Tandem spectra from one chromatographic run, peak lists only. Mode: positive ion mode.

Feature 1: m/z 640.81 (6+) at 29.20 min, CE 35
367.1248 [2.6%]
628.8580 [2.3%]
630.6875 [2.5%]
684.9445 [3.7%]
688.5130 [53.0%]
689.5772 [3.3%]
692.0746 [55.5%]
693.3256 [2.3%]
708.0972 [2.9%]
716.4468 [2.2%]
806.2889 [2.7%]
1827.1224 [2.4%]
1875.0123 [7.9%]
1921.6251 [2.0%]
1943.5780 [2.1%]
1967.1503 [25.1%]
1967.9957 [2.4%]
1975.2175 [13.3%]
1977.4885 [2.4%]
1978.7362 [10.6%]
1985.2975 [2.6%]
1990.0492 [100.0%]
1991.1018 [6.2%]
1995.9249 [11.5%]
1998.3375 [13.4%]
1999.7924 [10.8%]

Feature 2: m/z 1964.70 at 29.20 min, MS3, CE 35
1103.6356 [6.2%]
1230.7041 [6.9%]
1777.0330 [2.2%]
1780.7920 [10.4%]
1805.3516 [7.2%]
1812.2576 [3.6%]
1821.9426 [3.3%]
1825.2258 [5.5%]
1825.9568 [19.4%]
1837.1121 [8.2%]
1864.6602 [8.2%]
1883.3555 [2.2%]
1890.6677 [7.6%]
1892.0662 [12.6%]
1894.6719 [6.1%]
1895.2915 [46.3%]
1899.3113 [23.0%]
1907.6089 [9.5%]
1909.2268 [4.0%]
1915.9583 [3.2%]
1920.5266 [3.6%]
1925.9233 [7.6%]
1927.9114 [86.7%]
1932.3264 [100.0%]
1933.0627 [8.1%]
1934.5696 [13.3%]
1941.1594 [79.9%]
1943.3064 [5.9%]
1943.9492 [48.0%]
1944.8479 [55.3%]
1947.1423 [2.6%]
1948.1558 [4.3%]
1949.2776 [43.8%]
1954.4871 [26.0%]
1956.2014 [9.2%]
1958.8796 [7.6%]

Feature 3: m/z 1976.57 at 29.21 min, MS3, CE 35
1282.1030 [5.7%]
1551.2322 [2.5%]
1784.0808 [2.4%]
1798.5840 [3.1%]
1803.5664 [2.3%]
1812.7927 [7.5%]
1827.2910 [15.0%]
1834.9436 [4.9%]
1836.1978 [3.6%]
1893.6907 [3.2%]
1902.4487 [2.2%]
1905.0474 [2.3%]
1910.0896 [16.9%]
1912.7161 [40.7%]
1914.1997 [100.0%]
1915.8081 [16.3%]
1922.9648 [4.3%]
1927.1770 [27.3%]
1931.9631 [67.7%]
1933.4431 [64.0%]
1934.4592 [3.0%]
1935.6631 [4.6%]
1938.2021 [9.0%]
1939.4409 [21.0%]
1942.4951 [2.8%]
1948.2700 [3.5%]
1949.3311 [2.1%]
1951.2642 [2.7%]
1952.1785 [5.0%]
1956.9338 [89.7%]
1959.9304 [5.2%]
1962.2244 [2.4%]
1964.9507 [5.9%]
1967.5833 [64.3%]
1972.5427 [43.5%]
1974.5886 [9.2%]

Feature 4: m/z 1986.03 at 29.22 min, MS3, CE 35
858.7570 [3.2%]
1790.8438 [9.7%]
1808.6809 [11.4%]
1820.8716 [3.1%]
1844.1863 [7.5%]
1846.8926 [2.4%]
1857.0676 [6.5%]
1859.2532 [5.7%]
1877.7568 [5.0%]
1895.4934 [3.5%]
1901.3796 [4.6%]
1911.3569 [3.3%]
1913.3845 [4.1%]
1917.4182 [29.4%]
1931.9275 [2.8%]
1934.3943 [10.2%]
1940.5647 [5.7%]
1949.1104 [93.8%]
1951.0911 [92.1%]
1954.7761 [6.8%]
1956.9475 [8.1%]
1958.9797 [8.8%]
1963.6907 [2.1%]
1967.2793 [8.2%]
1968.8445 [44.9%]
1971.8088 [2.9%]
1972.9470 [8.3%]
1975.2036 [56.0%]
1976.9529 [100.0%]
1978.3723 [6.2%]
1979.3755 [6.3%]
1980.4678 [9.9%]
1983.1921 [2.5%]

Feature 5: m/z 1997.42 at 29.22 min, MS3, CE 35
1831.3701 [12.5%]
1833.7456 [5.0%]
1838.3967 [17.5%]
1858.0671 [4.3%]
1859.8262 [4.3%]
1876.1487 [13.4%]
1885.4731 [5.2%]
1891.6272 [8.0%]
1892.2871 [4.9%]
1903.6499 [4.3%]
1908.7554 [5.0%]
1912.5852 [83.4%]
1924.9353 [16.1%]
1926.8682 [6.5%]
1930.1458 [13.2%]
1937.9836 [18.2%]
1940.7478 [7.1%]
1941.7048 [6.1%]
1944.0254 [25.6%]
1945.2002 [3.1%]
1945.8604 [30.4%]
1948.6169 [8.0%]
1951.6689 [4.0%]
1959.0647 [3.4%]
1962.8677 [3.8%]
1963.7383 [48.4%]
1966.2576 [8.0%]
1968.6550 [3.9%]
1969.2744 [8.1%]
1970.7056 [35.9%]
1972.2283 [100.0%]
1980.8582 [8.4%]
1981.9634 [25.8%]
1983.5161 [6.6%]
1989.9475 [5.6%]
1993.8330 [36.0%]

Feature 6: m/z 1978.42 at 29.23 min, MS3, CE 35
1030.6328 [7.7%]
1218.8215 [3.3%]
1778.6284 [3.3%]
1798.6433 [7.1%]
1802.6799 [5.5%]
1885.9209 [4.5%]
1888.7786 [5.7%]
1889.9006 [5.3%]
1891.2192 [12.8%]
1897.0813 [8.7%]
1900.3191 [3.5%]
1902.9397 [6.0%]
1903.8887 [5.5%]
1906.0125 [3.4%]
1908.9390 [4.4%]
1910.2207 [3.6%]
1913.2842 [5.3%]
1914.4844 [5.0%]
1919.8718 [8.3%]
1927.5759 [25.6%]
1936.8242 [9.6%]
1939.1257 [5.9%]
1940.2158 [5.1%]
1944.3201 [10.5%]
1948.0742 [27.2%]
1950.3401 [13.6%]
1950.9531 [6.0%]
1953.4612 [7.8%]
1961.8203 [30.2%]
1962.7280 [63.7%]
1966.2351 [4.5%]
1968.4961 [19.9%]
1970.1575 [26.4%]
1971.6155 [100.0%]
1974.0505 [19.0%]
1975.3867 [5.4%]

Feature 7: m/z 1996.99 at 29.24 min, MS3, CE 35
979.5256 [6.5%]
1761.8169 [2.9%]
1815.0007 [2.6%]
1830.9888 [12.1%]
1841.2637 [2.8%]
1861.2075 [3.6%]
1875.5442 [9.7%]
1879.8118 [3.7%]
1887.1548 [3.1%]
1890.2717 [2.8%]
1892.9902 [15.5%]
1898.1753 [2.4%]
1907.6448 [27.3%]
1913.8025 [2.2%]
1918.4548 [14.6%]
1920.7073 [4.3%]
1935.6526 [5.4%]
1945.5295 [4.8%]
1948.4397 [4.5%]
1952.1467 [6.6%]
1962.8538 [7.7%]
1964.2156 [4.8%]
1966.2654 [64.5%]
1970.0750 [20.5%]
1970.7236 [99.5%]
1973.6167 [11.7%]
1975.7786 [4.7%]
1979.1292 [47.8%]
1980.5989 [4.0%]
1981.5544 [17.2%]
1982.3293 [5.2%]
1987.8127 [100.0%]
1989.7664 [37.7%]
1993.3259 [36.9%]
1994.1648 [35.9%]

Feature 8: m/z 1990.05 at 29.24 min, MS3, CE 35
1038.3875 [3.9%]
1610.1538 [5.3%]
1779.1079 [15.1%]
1791.8589 [4.9%]
1808.5854 [11.5%]
1812.4683 [5.6%]
1837.5579 [11.5%]
1839.2290 [7.2%]
1869.1294 [8.8%]
1875.7808 [5.2%]
1884.2542 [9.7%]
1888.7551 [9.3%]
1901.0242 [7.1%]
1903.9797 [14.1%]
1907.3748 [7.2%]
1912.5295 [4.5%]
1917.1331 [7.6%]
1925.1101 [75.3%]
1926.6033 [5.7%]
1929.4500 [15.4%]
1935.4685 [4.8%]
1939.8687 [4.7%]
1952.2322 [4.6%]
1958.0945 [21.7%]
1959.2815 [82.8%]
1961.1184 [62.7%]
1964.5259 [64.6%]
1966.0400 [5.5%]
1972.8074 [31.6%]
1974.4895 [14.6%]
1976.9197 [50.8%]
1977.7161 [4.2%]
1978.7734 [100.0%]
1981.7202 [4.9%]
1987.6030 [70.7%]
1988.3052 [4.0%]

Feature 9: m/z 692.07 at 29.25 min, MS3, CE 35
199.1725 [3.8%]
233.7472 [6.2%]
282.4999 [25.1%]
489.4440 [23.2%]
659.9045 [15.3%]
662.9849 [39.9%]
664.6336 [67.9%]
671.6308 [38.0%]
672.7499 [5.2%]
675.9644 [99.0%]
679.4377 [100.0%]
681.0378 [2.8%]
684.6899 [9.9%]

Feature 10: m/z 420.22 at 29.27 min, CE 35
163.0370 [2.2%]
165.0307 [3.4%]
205.0654 [3.3%]
223.0887 [53.1%]
236.9117 [2.0%]
241.0872 [100.0%]
258.2632 [2.6%]
259.0331 [2.7%]
299.1996 [2.5%]
353.4030 [2.6%]
373.8474 [3.9%]
390.4157 [2.3%]
392.3363 [4.4%]
399.1044 [4.0%]
403.3654 [2.0%]
411.8871 [6.7%]

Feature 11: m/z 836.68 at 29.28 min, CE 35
557.8900 [14.6%]
581.9811 [10.0%]
589.2167 [9.0%]
604.7075 [14.0%]
611.2064 [9.1%]
616.3415 [10.8%]
617.1804 [12.0%]
646.4239 [12.1%]
661.5506 [18.9%]
710.8019 [21.3%]
721.0002 [9.9%]
740.4379 [10.7%]
745.4477 [9.1%]
766.9808 [13.7%]
773.6882 [12.3%]
775.4807 [10.2%]
779.4551 [8.9%]
780.7382 [24.1%]
789.3655 [27.5%]
790.9349 [47.6%]
794.5436 [58.7%]
801.3468 [41.0%]
804.4846 [11.2%]
807.9099 [36.4%]
809.2079 [9.6%]
810.4983 [21.3%]
811.4126 [24.0%]
813.2150 [95.0%]
814.0117 [29.9%]
816.0361 [65.3%]
816.8168 [16.8%]
818.4969 [100.0%]
819.7057 [53.1%]
823.5693 [53.1%]
825.5861 [11.9%]
826.7877 [19.5%]

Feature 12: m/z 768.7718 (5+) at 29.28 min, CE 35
708.6040 [19.2%]
737.9186 [26.9%]
741.7757 [20.7%]
749.0994 [16.6%]
749.7432 [40.8%]
752.8608 [46.9%]
754.6379 [23.0%]
757.9151 [100.0%]
758.7831 [24.0%]
786.7203 [17.3%]
789.4219 [14.3%]
849.3708 [16.7%]
857.3807 [17.9%]
860.3339 [42.3%]
863.0894 [29.2%]
864.5952 [16.9%]
865.3022 [30.4%]
866.7532 [18.6%]
873.3520 [15.2%]
889.5355 [16.2%]
898.2842 [70.0%]
902.5026 [32.5%]
912.5222 [22.1%]
914.6567 [14.6%]
926.9165 [46.3%]
931.1074 [42.0%]
931.8835 [13.7%]
1904.7933 [49.0%]
1932.6531 [22.8%]
1958.8531 [68.5%]
1975.6158 [25.2%]
1979.6556 [28.1%]
1983.4105 [15.6%]
1991.4889 [85.7%]
1997.5437 [57.0%]
1998.3868 [21.3%]

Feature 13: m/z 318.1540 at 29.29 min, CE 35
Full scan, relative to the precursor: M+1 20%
120.9383 [6.8%]
155.9970 [9.3%]
162.9293 [6.1%]
180.0574 [60.8%]
187.0334 [42.8%]
201.2428 [2.5%]
205.0520 [68.8%]
216.9622 [2.8%]
222.9241 [10.1%]
228.9789 [44.7%]
247.0588 [82.0%]
251.8224 [2.0%]
255.2568 [4.2%]
260.9108 [2.9%]
265.0187 [100.0%]
268.9067 [2.9%]
277.0772 [6.2%]
300.3306 [8.5%]
301.0391 [16.4%]

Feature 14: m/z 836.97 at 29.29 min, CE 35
549.8412 [10.6%]
583.4724 [17.7%]
604.3951 [15.3%]
615.0541 [17.4%]
632.1479 [24.4%]
637.5844 [19.9%]
661.2747 [10.9%]
670.6617 [16.4%]
700.0512 [26.2%]
702.3632 [14.6%]
749.2735 [15.1%]
760.6818 [13.8%]
767.8102 [23.2%]
770.4438 [17.8%]
775.1787 [16.7%]
784.3875 [26.6%]
785.6738 [26.2%]
789.0418 [14.1%]
792.7243 [19.3%]
793.8420 [22.1%]
794.4979 [13.7%]
798.6159 [23.4%]
799.9842 [66.5%]
801.6899 [17.8%]
809.5125 [40.7%]
810.4455 [43.8%]
811.8187 [32.7%]
813.3574 [12.9%]
814.5826 [22.7%]
815.7730 [60.9%]
816.9752 [48.2%]
818.5893 [100.0%]
820.1396 [12.4%]
821.1757 [41.3%]
822.7242 [13.9%]
823.4176 [13.4%]

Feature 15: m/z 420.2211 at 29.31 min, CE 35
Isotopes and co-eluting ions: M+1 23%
134.8304 [8.8%]
136.9777 [2.6%]
154.8405 [2.4%]
172.0551 [2.3%]
223.0994 [52.8%]
241.0204 [100.0%]
274.8498 [5.7%]
279.3069 [2.1%]
290.8986 [2.0%]
322.0638 [3.3%]
332.9769 [11.0%]
360.1097 [3.4%]
373.6784 [4.6%]
378.8522 [6.8%]
383.9580 [4.2%]
389.1945 [5.8%]
402.0894 [12.4%]
402.9857 [4.5%]

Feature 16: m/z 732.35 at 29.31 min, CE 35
216.2735 [5.9%]
273.9772 [13.5%]
346.0845 [4.4%]
359.7043 [13.1%]
538.0013 [7.3%]
541.1816 [9.9%]
566.8840 [13.7%]
598.4516 [13.5%]
619.8751 [4.5%]
620.7670 [6.8%]
621.8260 [6.4%]
623.2635 [5.4%]
632.4285 [9.1%]
637.8724 [16.2%]
655.9081 [16.5%]
671.8709 [17.1%]
684.0308 [33.3%]
686.2115 [5.5%]
695.5543 [4.7%]
696.5078 [15.9%]
698.0390 [24.4%]
702.4212 [32.4%]
707.9341 [49.3%]
708.7563 [6.9%]
709.8688 [12.6%]
710.7028 [61.7%]
714.7834 [50.5%]
715.5515 [17.2%]
716.2852 [9.1%]
717.8262 [41.3%]
720.0009 [100.0%]
720.7992 [7.3%]
722.0375 [42.2%]
722.6473 [36.0%]
723.8508 [11.5%]
725.8569 [5.6%]

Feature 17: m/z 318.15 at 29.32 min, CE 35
120.8316 [11.7%]
155.9398 [10.1%]
179.1535 [14.2%]
180.0675 [63.3%]
187.0420 [42.8%]
201.0575 [4.0%]
204.9709 [100.0%]
220.9970 [2.1%]
222.8794 [2.9%]
228.9883 [41.7%]
233.1307 [3.1%]
237.0994 [2.2%]
247.0555 [68.9%]
254.8957 [4.3%]
265.0078 [77.4%]
272.9789 [2.4%]
273.9455 [2.3%]
276.9061 [3.7%]
300.1565 [9.8%]
301.2059 [16.9%]
302.3259 [2.2%]
308.9619 [3.8%]

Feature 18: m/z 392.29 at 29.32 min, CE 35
149.0047 [100.0%]
150.0746 [17.3%]
157.0490 [3.8%]
166.8737 [5.6%]
167.8569 [21.2%]
181.2185 [2.3%]
182.1757 [2.9%]
185.1490 [3.9%]
212.9000 [26.2%]
216.1572 [2.7%]
230.0927 [11.7%]
245.1829 [10.5%]
260.1898 [10.9%]
270.1923 [3.6%]
278.8861 [52.1%]
279.9404 [71.3%]
300.2382 [5.2%]
301.1017 [2.0%]
303.0688 [10.3%]
310.1516 [3.1%]
320.7326 [2.2%]
326.2552 [5.9%]
328.9055 [5.8%]
344.7446 [3.1%]
347.0891 [8.6%]
356.2557 [4.0%]
360.3134 [2.7%]
361.8856 [8.9%]
371.2606 [5.6%]
374.1335 [23.4%]
375.1962 [10.2%]
379.4612 [3.1%]
380.3896 [9.8%]
383.2183 [19.7%]
384.1006 [6.4%]

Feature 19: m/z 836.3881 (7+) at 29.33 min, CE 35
583.2667 [2.6%]
760.4986 [2.6%]
765.9028 [3.1%]
813.4425 [8.1%]
818.5264 [8.1%]
877.9478 [3.5%]
893.9462 [5.4%]
940.8583 [3.7%]
991.0920 [5.2%]
1059.0513 [6.0%]
1154.0339 [3.2%]
1736.1107 [4.5%]
1870.7506 [11.4%]
1882.5062 [6.2%]
1904.5995 [10.8%]
1905.4608 [5.3%]
1908.2532 [2.5%]
1920.2035 [15.5%]
1927.9406 [6.2%]
1929.4672 [4.4%]
1932.3302 [15.8%]
1940.7111 [3.5%]
1946.2653 [3.3%]
1952.6976 [4.2%]
1954.2810 [20.7%]
1957.8391 [3.3%]
1960.5641 [100.0%]
1961.3807 [5.1%]
1965.5953 [13.1%]
1967.3142 [22.5%]
1973.0282 [29.6%]
1975.3992 [5.1%]
1982.9496 [96.7%]
1983.6194 [10.7%]
1995.8318 [11.9%]
1997.5002 [28.6%]

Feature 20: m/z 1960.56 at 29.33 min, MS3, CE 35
1775.7266 [4.4%]
1815.6416 [2.5%]
1909.2471 [4.0%]
1917.2000 [100.0%]
1931.5820 [14.4%]
1933.4956 [8.1%]
1937.4424 [11.8%]
1952.9106 [2.8%]

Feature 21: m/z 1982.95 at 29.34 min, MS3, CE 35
929.8611 [2.3%]
1880.6736 [3.1%]
1883.5352 [3.9%]
1885.3516 [8.3%]
1892.5483 [2.8%]
1900.9729 [20.6%]
1908.9438 [4.3%]
1921.9585 [3.0%]
1933.0320 [3.9%]
1934.2244 [2.8%]
1938.1321 [20.7%]
1939.9578 [32.1%]
1942.5054 [5.2%]
1944.8157 [3.2%]
1950.6394 [14.2%]
1951.3545 [2.5%]
1954.6140 [14.9%]
1959.4304 [5.2%]
1960.2363 [5.3%]
1961.2227 [3.6%]
1965.3630 [7.6%]
1968.8359 [4.2%]
1970.2246 [5.1%]
1971.3445 [2.5%]
1972.9038 [100.0%]
1978.6472 [4.3%]
1979.8372 [2.9%]
1980.6011 [2.8%]

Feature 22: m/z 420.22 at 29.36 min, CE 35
127.9196 [5.1%]
163.1332 [9.4%]
187.0457 [2.9%]
223.0269 [76.1%]
240.9865 [100.0%]
265.7422 [4.8%]
337.6614 [12.1%]
347.1826 [4.1%]
366.1529 [4.1%]
373.9738 [2.6%]
376.3495 [2.1%]
379.0071 [8.8%]
383.7337 [2.6%]
402.2474 [24.9%]
402.9491 [21.3%]
412.1947 [2.6%]

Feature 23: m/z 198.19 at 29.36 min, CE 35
59.0851 [3.8%]
68.9645 [27.8%]
78.9138 [29.2%]
81.0102 [21.4%]
86.0504 [17.1%]
91.0444 [4.9%]
92.9471 [31.7%]
94.9433 [48.3%]
95.9311 [8.5%]
96.9154 [91.0%]
98.0289 [2.6%]
100.0824 [38.9%]
106.9897 [66.2%]
109.0216 [8.7%]
110.8765 [46.4%]
113.9605 [30.9%]
121.0349 [100.0%]
123.1066 [13.4%]
124.0173 [12.4%]
125.0874 [26.7%]
128.0231 [65.0%]
135.0054 [54.8%]
136.9879 [12.1%]
139.0325 [38.7%]
142.0100 [25.2%]
152.0883 [28.6%]
154.1193 [10.3%]
156.0014 [18.3%]
156.9216 [68.5%]
162.9499 [40.2%]
179.9512 [29.0%]
181.1258 [29.9%]

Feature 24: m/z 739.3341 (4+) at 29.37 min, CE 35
469.3240 [5.2%]
511.3588 [5.3%]
597.1409 [4.1%]
635.3105 [18.0%]
665.5499 [5.4%]
689.7812 [17.6%]
702.2047 [38.6%]
708.6325 [5.0%]
712.6115 [4.2%]
719.9855 [4.3%]
726.2733 [15.3%]
728.7831 [8.1%]
753.7606 [6.6%]
763.0019 [26.4%]
771.5812 [4.4%]
796.8080 [4.6%]
809.5955 [7.8%]
815.7669 [12.3%]
819.9470 [4.4%]
875.3279 [5.7%]
881.3142 [7.3%]
887.1823 [18.2%]
935.8445 [10.4%]
941.6118 [61.8%]
1771.1389 [9.1%]
1922.8497 [8.4%]
1924.6926 [13.4%]
1946.8293 [16.3%]
1954.2073 [16.1%]
1965.0001 [16.0%]
1976.1290 [11.6%]
1978.2897 [100.0%]
1988.3009 [6.9%]
1993.4318 [12.3%]
1994.2400 [13.8%]
1999.8058 [9.0%]

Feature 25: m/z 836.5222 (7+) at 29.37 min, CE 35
766.6362 [14.0%]
775.9443 [19.5%]
779.2256 [15.9%]
784.4105 [14.0%]
806.8612 [12.5%]
818.6606 [57.9%]
823.2828 [26.8%]
826.2005 [14.9%]
878.0416 [11.4%]
910.5222 [23.2%]
918.7510 [17.8%]
920.4648 [12.4%]
926.3420 [20.2%]
929.2090 [11.4%]
940.4592 [12.8%]
950.5482 [14.6%]
956.3287 [16.1%]
989.1902 [12.1%]
995.1026 [11.9%]
1011.6307 [24.6%]
1015.0248 [15.1%]
1043.3235 [13.3%]
1059.3408 [21.4%]
1855.9456 [14.9%]
1906.0050 [12.5%]
1917.5670 [11.0%]
1921.0243 [21.8%]
1929.4979 [34.2%]
1942.6339 [30.8%]
1960.2172 [42.4%]
1970.2081 [12.1%]
1971.6908 [28.1%]
1977.9928 [100.0%]
1992.2596 [24.5%]
1996.7135 [13.7%]
1999.4935 [25.8%]

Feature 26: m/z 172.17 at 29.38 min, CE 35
80.9968 [3.5%]
89.9583 [9.1%]
100.0671 [3.2%]
125.9136 [4.3%]
130.9317 [100.0%]
139.1360 [3.1%]
139.8935 [5.9%]
148.8571 [11.3%]
153.9274 [27.2%]
154.9531 [8.2%]

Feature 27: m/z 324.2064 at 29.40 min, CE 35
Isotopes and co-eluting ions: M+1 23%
212.0820 [2.4%]
268.1616 [100.0%]

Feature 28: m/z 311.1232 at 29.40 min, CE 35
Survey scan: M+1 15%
135.9927 [5.0%]
165.0301 [18.9%]
181.9825 [100.0%]
265.0197 [2.6%]
293.1342 [3.8%]
294.1702 [7.8%]

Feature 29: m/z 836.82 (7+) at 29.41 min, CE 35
604.4013 [2.5%]
723.1928 [2.4%]
771.6940 [2.5%]
785.4227 [5.9%]
789.0220 [4.8%]
820.1370 [7.4%]
827.6637 [2.6%]
869.2100 [4.2%]
890.8430 [5.3%]
893.7131 [7.3%]
928.1509 [3.9%]
937.7982 [5.6%]
950.4006 [3.5%]
956.8982 [3.9%]
964.3578 [2.4%]
981.9501 [4.8%]
986.2274 [13.6%]
989.0875 [2.9%]
994.8931 [3.3%]
995.9228 [3.3%]
1011.8567 [2.7%]
1025.3273 [2.8%]
1055.4275 [3.2%]
1057.1334 [3.5%]
1314.6747 [3.9%]
1803.5704 [3.5%]
1844.6158 [4.8%]
1916.4255 [3.7%]
1944.0480 [3.5%]
1950.3508 [5.0%]
1955.0494 [7.3%]
1965.7169 [3.6%]
1986.2240 [4.6%]
1987.0559 [3.7%]
1989.2787 [100.0%]
1997.8943 [3.7%]

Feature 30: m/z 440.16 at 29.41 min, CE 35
165.0087 [4.0%]
182.0571 [10.4%]
311.1260 [100.0%]
357.8253 [2.5%]
422.4104 [2.7%]

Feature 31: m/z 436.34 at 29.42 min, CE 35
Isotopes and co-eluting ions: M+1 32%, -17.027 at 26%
223.1459 [38.3%]
224.1488 [3.6%]
247.0215 [7.4%]
248.1477 [2.8%]
250.9819 [57.0%]
252.1484 [3.8%]
259.9980 [2.4%]
289.2036 [2.7%]
302.8575 [2.9%]
337.3004 [3.0%]
362.6945 [4.3%]
371.8856 [3.6%]
377.2625 [11.8%]
390.4150 [4.5%]
391.0154 [100.0%]
397.8482 [3.7%]
399.3814 [4.0%]
415.2659 [5.5%]
418.2150 [12.4%]
427.7055 [3.3%]

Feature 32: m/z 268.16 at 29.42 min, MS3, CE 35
212.0336 [100.0%]
252.1328 [7.3%]

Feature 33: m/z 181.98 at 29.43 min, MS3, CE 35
136.0469 [18.4%]
165.0110 [100.0%]

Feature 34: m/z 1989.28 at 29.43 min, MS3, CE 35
682.5623 [5.6%]
1505.2080 [4.5%]
1643.1194 [6.0%]
1763.0518 [38.4%]
1828.1516 [6.1%]
1830.4795 [22.9%]
1834.9543 [28.5%]
1877.6631 [4.4%]
1880.8215 [26.3%]
1884.8005 [62.0%]
1887.6851 [7.3%]
1896.5601 [17.7%]
1899.7610 [4.3%]
1906.7524 [7.2%]
1912.1489 [4.1%]
1912.9214 [9.8%]
1921.8481 [5.6%]
1924.1116 [4.5%]
1928.2288 [12.4%]
1931.3892 [31.5%]
1932.3230 [12.8%]
1935.6880 [33.4%]
1938.3757 [100.0%]
1942.2336 [31.8%]
1949.3989 [13.6%]
1950.4280 [47.4%]
1957.7783 [5.8%]
1962.6277 [16.7%]
1963.7671 [57.9%]
1964.5352 [15.5%]
1965.8875 [45.3%]
1967.1294 [83.8%]
1973.8137 [5.6%]
1974.9412 [68.1%]
1982.8455 [54.0%]
1983.6326 [5.7%]

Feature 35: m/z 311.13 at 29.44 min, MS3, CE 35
135.9749 [5.8%]
165.0130 [20.7%]
181.9732 [100.0%]

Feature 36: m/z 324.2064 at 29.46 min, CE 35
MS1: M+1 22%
212.1634 [2.2%]
268.1645 [100.0%]

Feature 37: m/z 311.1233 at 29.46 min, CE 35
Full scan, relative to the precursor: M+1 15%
136.1036 [4.5%]
164.9655 [20.9%]
181.9989 [100.0%]
248.1412 [2.1%]
293.2412 [2.6%]
294.1923 [10.2%]

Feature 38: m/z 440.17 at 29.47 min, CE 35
164.9721 [2.9%]
182.0674 [19.6%]
311.0847 [100.0%]
422.2149 [3.4%]

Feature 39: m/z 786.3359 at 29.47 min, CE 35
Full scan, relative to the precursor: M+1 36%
265.2134 [12.4%]
445.1542 [12.2%]
476.6866 [31.6%]
571.0904 [29.8%]
623.8822 [29.9%]
656.0343 [100.0%]
657.4236 [29.1%]
673.4424 [26.2%]
726.9816 [46.4%]
737.5773 [48.0%]
741.5706 [17.3%]
747.9033 [32.2%]
753.9086 [84.8%]
755.0895 [8.1%]
768.6377 [88.0%]
777.1818 [66.6%]

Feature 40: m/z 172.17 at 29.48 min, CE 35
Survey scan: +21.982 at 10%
112.9851 [6.4%]
130.9594 [100.0%]
140.0536 [8.3%]
153.8528 [41.1%]

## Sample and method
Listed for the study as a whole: food metagenome, blank sample
MS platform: LTQ-FT (Thermo Fisher Scientific)
Sample: food: Tofu; organism: food metagenome
Dataset: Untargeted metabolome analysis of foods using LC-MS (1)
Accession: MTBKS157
